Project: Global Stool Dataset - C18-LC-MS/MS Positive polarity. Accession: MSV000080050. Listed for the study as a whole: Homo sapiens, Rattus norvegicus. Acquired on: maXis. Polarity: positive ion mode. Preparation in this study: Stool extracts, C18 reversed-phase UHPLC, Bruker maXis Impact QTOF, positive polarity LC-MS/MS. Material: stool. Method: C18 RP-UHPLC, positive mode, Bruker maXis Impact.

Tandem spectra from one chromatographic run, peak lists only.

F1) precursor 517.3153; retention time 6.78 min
major (> 10 %)	126.090 / 128.072 / 131.088 / 137.097 / 149.098 / 166.084 / 168.102 / 180.102 / 181.107 / 190.137 / 205.159 / 207.092 / 219.134 / 278.146 / 502.329 / 515.290 / 515.324 / 517.317

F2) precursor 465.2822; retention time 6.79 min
major (> 10 %)	105.068 / 129.070 / 151.073 / 152.068 / 156.083 / 162.049 / 166.085 / 171.120 / 174.090 / 180.103 / 181.099 / 183.115 / 207.106 / 241.157 / 261.148 / 343.164 / 463.263 / 465.284

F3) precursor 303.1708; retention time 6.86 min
major (> 10 %)	142.072 / 149.097 / 169.065 / 180.104
minor (≤ 10 %)	120.080 / 121.100 / 123.066 / 131.049 / 133.098 / 135.119 / 137.023 / 141.070 / 143.106 / 148.008 / 150.102 / 170.073 / 190.170 / 215.105

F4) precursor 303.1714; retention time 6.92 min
major (> 10 %)	105.072 / 120.080 / 121.102 / 124.073 / 133.101 / 135.043 / 137.061 / 141.072 / 142.073 / 149.057 / 149.096 / 150.099 / 162.090 / 166.081 / 170.068 / 180.104 / 181.105 / 238.153

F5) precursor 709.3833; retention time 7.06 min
major (> 10 %)	292.119 / 345.182 / 470.268 / 471.269 / 595.351 / 596.355
minor (≤ 10 %)	126.092 / 166.087 / 168.102 / 180.102 / 293.123 / 294.131 / 346.189 / 417.203 / 418.203 / 472.274 / 597.359 / 707.373

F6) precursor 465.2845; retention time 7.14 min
major (> 10 %)	108.080 / 131.087 / 145.103 / 159.114 / 161.096 / 168.102 / 180.104 / 211.065 / 216.108 / 221.122 / 223.134 / 243.169 / 279.165 / 299.187 / 355.264 / 367.268 / 463.266 / 465.282

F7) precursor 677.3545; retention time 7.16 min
major (> 10 %)	148.073 / 180.103 / 260.091 / 261.094 / 315.170 / 385.174 / 386.181 / 677.363
minor (≤ 10 %)	168.103 / 258.116 / 291.171 / 316.171 / 341.184 / 347.238 / 382.211 / 418.262 / 442.230 / 675.415

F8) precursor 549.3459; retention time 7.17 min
major (> 10 %)	134.096 / 180.103 / 181.106 / 257.166 / 258.167 / 547.361
minor (≤ 10 %)	124.076 / 132.081 / 150.093 / 166.086 / 168.104 / 297.159 / 298.168 / 299.178 / 303.170 / 305.185 / 422.245 / 529.352

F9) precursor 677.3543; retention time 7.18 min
major (> 10 %)	168.103 / 180.103 / 260.089 / 261.096 / 315.170 / 355.265 / 385.176 / 677.359
minor (≤ 10 %)	148.073 / 257.137 / 292.118 / 305.186 / 335.188 / 464.230 / 471.276 / 595.351 / 616.331 / 675.369

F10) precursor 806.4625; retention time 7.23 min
major (> 10 %)	180.103 / 181.104 / 210.114 / 305.189 / 389.211 / 514.293 / 515.297 / 760.430 / 761.428
minor (≤ 10 %)	126.093 / 293.185 / 303.172 / 385.170 / 467.315 / 510.272 / 595.352 / 635.350 / 788.427

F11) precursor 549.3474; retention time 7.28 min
major (> 10 %)	134.097 / 180.104 / 181.106 / 257.167
minor (≤ 10 %)	132.082 / 255.151 / 258.170 / 305.188 / 424.260

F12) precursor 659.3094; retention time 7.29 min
major (> 10 %)	129.102 / 148.074 / 166.089 / 180.102 / 202.085 / 238.109 / 239.111 / 290.159 / 293.185 / 300.152 / 305.190 / 315.168 / 327.169 / 355.128 / 356.135 / 367.129 / 534.273 / 659.310

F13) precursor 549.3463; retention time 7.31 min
major (> 10 %)	134.097 / 180.103 / 257.166
minor (≤ 10 %)	132.082 / 150.093 / 181.106 / 255.151 / 258.169 / 305.187 / 424.261

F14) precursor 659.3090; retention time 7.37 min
major (> 10 %)	131.091 / 148.077 / 168.105 / 180.103 / 202.085 / 301.156 / 307.194 / 315.168 / 316.172 / 327.169 / 355.129 / 356.130 / 367.127 / 367.212 / 657.307 / 657.394 / 657.435 / 659.309

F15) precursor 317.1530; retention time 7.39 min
major (> 10 %)	105.072 / 107.086 / 120.082 / 121.098 / 124.077 / 145.103 / 147.116 / 161.133 / 162.089 / 178.054 / 180.104 / 191.107 / 203.176 / 204.037 / 222.045 / 224.066 / 242.140 / 257.229

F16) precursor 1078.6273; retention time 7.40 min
major (> 10 %)	180.103 / 303.170 / 305.186 / 315.169 / 327.168 / 481.280 / 482.285 / 617.331 / 618.335 / 619.349 / 620.352 / 621.364 / 635.317 / 774.453 / 786.450 / 788.448 / 1076.611 / 1078.628

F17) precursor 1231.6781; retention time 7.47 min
major (> 10 %)	349.147 / 456.220 / 510.230 / 511.236 / 633.298 / 635.317 / 636.320 / 637.319 / 1231.678
minor (≤ 10 %)	180.103 / 305.191 / 331.136 / 367.157 / 457.222 / 466.243 / 634.309 / 927.491 / 1229.659

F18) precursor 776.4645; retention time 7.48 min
major (> 10 %)	180.104 / 181.107 / 305.187 / 359.199 / 484.285 / 485.288
minor (≤ 10 %)	126.092 / 303.173 / 360.202 / 486.289

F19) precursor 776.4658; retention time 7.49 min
major (> 10 %)	180.104 / 181.107 / 305.189 / 359.199 / 484.286 / 485.287
minor (≤ 10 %)	182.109 / 303.173 / 304.175 / 306.191 / 360.203 / 486.289

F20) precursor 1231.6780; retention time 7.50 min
major (> 10 %)	349.145 / 367.157 / 456.221 / 510.232 / 511.237 / 633.303 / 635.317 / 636.319 / 637.322 / 1231.678
minor (≤ 10 %)	331.137 / 457.224 / 508.222 / 512.238 / 619.353 / 634.306 / 638.309 / 1229.657

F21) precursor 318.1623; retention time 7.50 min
major (> 10 %)	121.098 / 137.060 / 138.093 / 149.130 / 161.133 / 180.104 / 199.149 / 206.052 / 207.054 / 224.060 / 240.069 / 242.072 / 257.227
minor (≤ 10 %)	98.958 / 121.067 / 173.135 / 194.120 / 201.166

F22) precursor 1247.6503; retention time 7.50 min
major (> 10 %)	649.285 / 651.290 / 652.292 / 653.294
minor (≤ 10 %)	365.120 / 472.191 / 650.288 / 654.296 / 655.287

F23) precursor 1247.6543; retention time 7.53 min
major (> 10 %)	649.285 / 651.289 / 652.293 / 653.293
minor (≤ 10 %)	180.104 / 181.110 / 526.210 / 619.352 / 650.285 / 651.373 / 654.297 / 655.289 / 1247.656

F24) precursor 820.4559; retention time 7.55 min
major (> 10 %)	180.103 / 202.087 / 305.188 / 367.172 / 385.186 / 443.284 / 484.273 / 510.262 / 649.363 / 774.452 / 775.452 / 776.455 / 818.431 / 820.455
minor (≤ 10 %)	187.146 / 357.179 / 413.272 / 470.290

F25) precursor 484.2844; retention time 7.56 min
major (> 10 %)	107.086 / 109.065 / 109.102 / 135.117 / 147.120 / 149.097 / 159.117 / 161.099 / 173.134 / 175.109 / 180.100 / 186.104 / 187.149 / 189.128 / 191.110 / 223.171 / 277.146 / 359.207

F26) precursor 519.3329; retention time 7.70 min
major (> 10 %)	180.103 / 207.136 / 262.255 / 431.253 / 449.259 / 516.372 / 517.319 / 517.383 / 519.333
minor (≤ 10 %)	119.089 / 144.102 / 201.163 / 217.125 / 259.174 / 413.239 / 501.329 / 516.364 / 517.367

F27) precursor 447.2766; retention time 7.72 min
major (> 10 %)	105.072 / 133.104 / 149.132 / 157.103 / 159.118 / 160.075 / 189.128 / 205.126 / 215.179 / 225.168 / 227.141 / 239.188 / 253.196 / 301.161 / 429.299 / 445.261 / 445.307 / 447.274

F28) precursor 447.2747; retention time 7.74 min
major (> 10 %)	109.104 / 121.102 / 130.063 / 135.118 / 147.119 / 159.117 / 160.077 / 167.103 / 173.133 / 180.106 / 191.113 / 201.165 / 213.164 / 278.150 / 289.162 / 445.263 / 445.303 / 447.272

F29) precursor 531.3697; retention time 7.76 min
major (> 10 %)	513.366 / 529.351 / 531.370
minor (≤ 10 %)	109.102 / 144.086 / 168.107 / 180.105 / 197.094 / 228.159 / 273.166 / 293.129 / 409.186 / 411.201 / 429.213 / 511.340 / 514.364 / 515.314 / 529.271

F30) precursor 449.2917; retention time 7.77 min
major (> 10 %)	105.070 / 129.070 / 130.066 / 143.085 / 160.077 / 177.093 / 187.152 / 199.151 / 213.172 / 255.211 / 278.151 / 279.183 / 289.155 / 293.177 / 387.678 / 447.273 / 447.338 / 449.290

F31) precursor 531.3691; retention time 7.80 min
major (> 10 %)	109.103 / 140.069 / 168.102 / 180.105 / 201.167 / 298.275 / 427.195 / 440.360 / 445.212 / 486.220 / 511.343 / 513.347 / 529.352 / 531.370
minor (≤ 10 %)	231.139 / 299.284 / 439.352 / 463.218

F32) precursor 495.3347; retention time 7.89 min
major (> 10 %)	117.072 / 119.086 / 121.102 / 131.088 / 145.101 / 159.121 / 161.135 / 165.092 / 173.134 / 189.130 / 201.128 / 223.168 / 227.147 / 229.124 / 263.165 / 285.183 / 301.222 / 493.316

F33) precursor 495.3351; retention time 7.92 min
major (> 10 %)	107.084 / 131.086 / 133.102 / 135.080 / 145.103 / 149.134 / 159.118 / 165.092 / 173.135 / 177.129 / 185.134 / 201.131 / 219.139 / 221.154 / 229.123 / 263.162 / 493.318 / 495.329

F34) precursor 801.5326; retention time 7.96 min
major (> 10 %)	411.254 / 412.259 / 413.269 / 414.273
minor (≤ 10 %)	180.104 / 301.154 / 351.199 / 355.262 / 356.229 / 356.270 / 373.278 / 374.274 / 383.204 / 391.289 / 392.300 / 409.268 / 431.279 / 511.265

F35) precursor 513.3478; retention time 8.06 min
major (> 10 %)	107.088 / 117.069 / 119.086 / 131.087 / 145.102 / 147.117 / 165.095 / 173.135 / 187.114 / 189.131 / 189.160 / 197.138 / 219.142 / 263.165 / 339.230 / 441.302 / 511.342 / 513.354

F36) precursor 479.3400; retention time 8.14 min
major (> 10 %)	107.087 / 119.089 / 133.103 / 145.104 / 149.097 / 159.120 / 161.099 / 163.113 / 165.092 / 166.094 / 189.130 / 199.112 / 201.165 / 205.123 / 247.172 / 337.224 / 467.203 / 479.336

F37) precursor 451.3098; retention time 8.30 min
major (> 10 %)	107.088 / 109.102 / 119.087 / 133.102 / 135.118 / 147.119 / 149.133 / 175.150 / 187.151 / 195.138 / 215.182 / 221.156 / 247.172 / 357.282 / 358.284 / 413.240 / 431.251 / 449.271

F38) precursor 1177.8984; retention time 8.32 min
major (> 10 %)	357.285 / 358.287 / 375.294 / 785.602
minor (≤ 10 %)	339.272 / 359.289 / 376.297 / 393.304 / 767.589 / 786.604 / 787.606

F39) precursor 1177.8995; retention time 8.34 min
major (> 10 %)	357.284 / 358.287 / 375.294
minor (≤ 10 %)	339.272 / 359.289 / 376.298 / 785.601 / 786.604

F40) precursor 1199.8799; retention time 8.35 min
major (> 10 %)	415.287 / 416.290 / 433.297 / 807.582
minor (≤ 10 %)	413.269 / 417.292 / 434.299 / 808.586 / 809.585

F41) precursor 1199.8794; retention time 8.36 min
major (> 10 %)	415.287 / 416.290 / 433.297 / 807.583
minor (≤ 10 %)	413.270 / 417.292 / 434.299 / 808.585

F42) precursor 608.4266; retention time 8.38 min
major (> 10 %)	201.165 / 215.182 / 247.172 / 357.282 / 358.285 / 413.241 / 431.251 / 432.254 / 449.262 / 467.273
minor (≤ 10 %)	243.215 / 275.199 / 359.288 / 394.265 / 403.274 / 447.245 / 450.263 / 465.270

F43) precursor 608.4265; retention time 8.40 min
major (> 10 %)	357.282 / 358.287 / 431.251 / 432.253 / 447.242 / 449.262 / 450.268 / 467.274
minor (≤ 10 %)	135.119 / 195.136 / 215.181 / 223.168 / 229.162 / 247.170 / 303.174 / 403.273 / 413.241 / 429.242

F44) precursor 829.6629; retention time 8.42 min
major (> 10 %)	167.107 / 189.166 / 255.214 / 273.225 / 299.263 / 357.283 / 358.288 / 365.323 / 366.329 / 383.335 / 384.336 / 401.346 / 402.347 / 435.270 / 437.195 / 437.370 / 440.282 / 441.282

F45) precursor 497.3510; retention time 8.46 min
major (> 10 %)	105.072 / 132.084 / 133.103 / 135.079 / 147.118 / 149.099 / 157.102 / 161.133 / 163.115 / 165.090 / 175.117 / 187.152 / 191.105 / 219.143 / 223.170 / 333.243 / 444.328 / 449.264

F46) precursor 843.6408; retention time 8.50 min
major (> 10 %)	180.102 / 194.117 / 257.169 / 357.282 / 397.314 / 398.317 / 415.324 / 416.330 / 449.290 / 450.293
minor (≤ 10 %)	231.149 / 245.167 / 258.170 / 305.187 / 339.260 / 358.287 / 379.305 / 399.322

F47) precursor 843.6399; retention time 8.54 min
major (> 10 %)	180.105 / 213.163 / 231.148 / 245.166 / 257.168 / 258.173 / 287.203 / 305.191 / 357.279 / 358.287 / 397.314 / 398.317 / 415.324 / 416.329 / 449.290 / 450.293 / 451.305 / 550.345

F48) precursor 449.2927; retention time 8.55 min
major (> 10 %)	93.069 / 100.075 / 107.085 / 135.084 / 135.118 / 147.120 / 151.074 / 168.103 / 171.116 / 175.150 / 180.105 / 187.152 / 195.145 / 211.151 / 213.132 / 259.182 / 357.281 / 449.290

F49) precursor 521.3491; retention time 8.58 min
major (> 10 %)	105.066 / 131.087 / 137.061 / 145.103 / 163.111 / 173.132 / 180.104 / 195.135 / 221.156 / 231.136 / 241.195 / 263.126 / 263.166 / 291.192 / 357.278 / 483.347 / 519.335 / 521.350

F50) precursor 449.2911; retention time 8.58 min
major (> 10 %)	95.088 / 107.085 / 123.117 / 135.117 / 143.085 / 145.107 / 147.119 / 149.144 / 151.112 / 153.094 / 159.116 / 161.133 / 187.150 / 255.216 / 415.294 / 433.293 / 447.271 / 449.292

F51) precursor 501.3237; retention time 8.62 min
major (> 10 %)	93.070 / 147.119 / 149.094 / 149.135 / 161.134 / 163.073 / 173.135 / 203.146 / 207.140 / 217.121 / 217.202 / 241.117 / 262.254 / 445.335 / 484.352 / 499.312 / 499.377 / 501.325

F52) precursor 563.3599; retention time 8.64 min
major (> 10 %)	95.086 / 147.117 / 163.121 / 173.139 / 180.103 / 253.146 / 301.220 / 309.081 / 339.143 / 339.266 / 360.224 / 527.337 / 543.341 / 545.351 / 546.352 / 561.294 / 561.343 / 563.360

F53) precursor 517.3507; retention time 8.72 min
major (> 10 %)	184.074 / 191.109 / 261.146 / 515.375
minor (≤ 10 %)	125.000 / 145.105 / 147.117 / 149.104 / 168.110 / 193.119 / 209.119 / 217.198 / 223.175 / 237.149 / 277.146 / 297.172 / 313.253 / 515.299

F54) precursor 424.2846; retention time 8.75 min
major (> 10 %)	105.072 / 121.100 / 135.081 / 145.103 / 147.088 / 147.120 / 150.100 / 153.128 / 161.133 / 165.091 / 171.117 / 175.078 / 187.150 / 189.165 / 201.168 / 213.166 / 215.181 / 252.270

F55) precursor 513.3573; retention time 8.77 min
major (> 10 %)	131.089 / 135.080 / 165.092 / 187.112 / 187.154 / 199.149 / 209.118 / 214.110 / 215.114 / 225.182 / 227.072 / 249.193 / 273.191 / 495.349 / 497.327 / 511.299 / 511.344 / 513.359

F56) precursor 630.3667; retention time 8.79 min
major (> 10 %)	98.985 / 135.116 / 144.066 / 155.012 / 162.078 / 166.093 / 173.020 / 180.107 / 229.048 / 339.250 / 469.294
minor (≤ 10 %)	133.105 / 137.131 / 145.051 / 164.082 / 281.247 / 523.358 / 628.393

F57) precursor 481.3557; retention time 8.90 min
major (> 10 %)	105.071 / 107.089 / 109.100 / 119.086 / 131.087 / 145.102 / 147.119 / 157.110 / 165.092 / 171.122 / 175.149 / 191.110 / 205.126 / 223.170 / 448.326 / 467.332 / 479.276 / 479.331

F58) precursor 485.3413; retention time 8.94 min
major (> 10 %)	107.086 / 109.102 / 133.104 / 145.104 / 147.118 / 151.077 / 157.104 / 177.126 / 189.170 / 201.164 / 207.146 / 229.156 / 309.258 / 339.272 / 425.321 / 467.330 / 483.308 / 485.342

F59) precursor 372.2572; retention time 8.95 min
major (> 10 %)	103.053 / 123.046 / 131.051 / 133.067 / 137.022 / 137.061 / 145.067 / 149.063 / 151.091 / 159.081 / 161.062 / 163.077 / 163.112 / 175.084 / 242.165 / 301.179 / 355.268 / 372.256

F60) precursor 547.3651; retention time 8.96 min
major (> 10 %)	263.166 / 289.178 / 323.182 / 545.348 / 547.365
minor (≤ 10 %)	153.089 / 161.131 / 163.079 / 179.110 / 189.169 / 205.158 / 217.125 / 223.170 / 251.203 / 281.177 / 529.348 / 531.377 / 532.384
